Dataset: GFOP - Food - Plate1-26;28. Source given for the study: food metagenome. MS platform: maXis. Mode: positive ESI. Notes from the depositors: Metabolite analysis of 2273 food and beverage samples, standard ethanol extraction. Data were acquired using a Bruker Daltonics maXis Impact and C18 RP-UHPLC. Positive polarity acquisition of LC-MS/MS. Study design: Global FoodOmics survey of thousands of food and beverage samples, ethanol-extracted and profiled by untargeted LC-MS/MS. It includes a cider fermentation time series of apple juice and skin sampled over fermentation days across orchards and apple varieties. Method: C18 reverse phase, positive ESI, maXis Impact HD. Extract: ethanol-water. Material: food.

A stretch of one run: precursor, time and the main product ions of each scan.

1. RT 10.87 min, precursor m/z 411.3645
(97.0666, 4)|(109.0663, 4)|(123.0817, 5)|(150.0688, 13)|(151.0763, 100)|
(152.0832, 4)|(177.0923, 15)|(191.1081, 17)|(205.1229, 5)|(411.3616, 3)

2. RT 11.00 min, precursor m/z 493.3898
(187.0376, 15)|(269.1344, 14)|(336.8043, 7)|(354.8170, 5)|(381.2625, 68)|
(382.2662, 12)|(493.3885, 100)

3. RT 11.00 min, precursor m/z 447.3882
(79.0571, 5)|(107.0871, 7)|(135.0799, 37)|(137.1341, 6)|(139.0790, 8)|
(149.0979, 6)|(153.0918, 7)|(163.0763, 23)|(163.1157, 5)|(165.0915, 100)|
(166.0953, 5)|(177.0865, 6)|(182.0914, 5)|(191.1081, 5)|(205.1223, 5)|
(429.3766, 33)|(430.3819, 10)|(447.3853, 10)

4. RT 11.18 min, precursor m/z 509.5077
(133.9759, 3)|(174.9918, 4)|(177.0056, 3)|(189.0099, 3)|(191.0229, 4)|
(225.2349, 4)|(226.2184, 9)|(253.2672, 18)|(254.2501, 100)|(255.2529, 13)|
(271.2797, 13)|(281.2973, 11)|(282.2811, 95)|(283.2822, 20)|(299.3051, 13)|
(310.3134, 9)|(509.5044, 5)

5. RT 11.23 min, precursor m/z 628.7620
(115.9674, 4)|(200.2386, 8)|(335.2609, 12)|(337.2704, 5)|(380.2522, 5)|
(389.2531, 5)|(409.2748, 5)|(438.8022, 5)|(447.3000, 11)|(458.3081, 5)|
(474.3216, 5)|(496.3240, 5)|(505.3379, 5)|(586.4412, 6)|(626.0538, 6)|
(628.7618, 100)

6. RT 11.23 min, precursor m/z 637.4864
(337.2762, 8)|(338.2808, 4)|(357.2379, 6)|(635.4999, 4)|(637.4836, 100)

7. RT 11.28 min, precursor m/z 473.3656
(115.9650, 4)|(116.0536, 8)|(117.9608, 3)|(133.9782, 4)|(151.0754, 9)|
(172.1173, 26)|(193.0911, 5)|(471.1119, 4)|(471.3645, 7)|(473.3655, 100)

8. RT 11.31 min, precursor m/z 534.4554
(135.0822, 6)|(149.0974, 100)|(150.1002, 11)|(153.0920, 30)|(195.1041, 24)|
(196.1076, 3)|(237.1155, 3)|(415.3960, 15)|(416.4013, 7)|(433.4072, 29)|
(434.4115, 8)|(534.4545, 4)

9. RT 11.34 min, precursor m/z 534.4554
(135.0817, 5)|(149.0974, 100)|(150.1013, 14)|(153.0933, 21)|(195.1031, 25)|
(196.1069, 3)|(282.2814, 4)|(381.8013, 4)|(415.3947, 13)|(433.4076, 17)|
(434.4115, 7)|(442.2289, 5)|(531.3965, 4)

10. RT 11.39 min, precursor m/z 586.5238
(306.2812, 100)|(307.2843, 22)|(324.2921, 23)|(325.2962, 6)|(558.0218, 8)

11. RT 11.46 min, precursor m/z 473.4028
(111.1164, 3)|(116.0540, 3)|(137.0992, 5)|(147.0810, 6)|(149.0965, 8)|
(153.0914, 4)|(164.0836, 19)|(165.0926, 100)|(166.0967, 13)|(172.1181, 8)|
(205.1219, 7)|(207.1033, 74)|(208.1078, 9)|(430.3850, 51)|(431.3901, 13)|
(432.3937, 4)

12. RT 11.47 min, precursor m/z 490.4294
(147.0822, 3)|(149.0979, 8)|(153.0941, 4)|(165.0929, 34)|(166.0945, 4)|
(207.1033, 100)|(208.1081, 15)|(431.3886, 5)|(473.4025, 6)
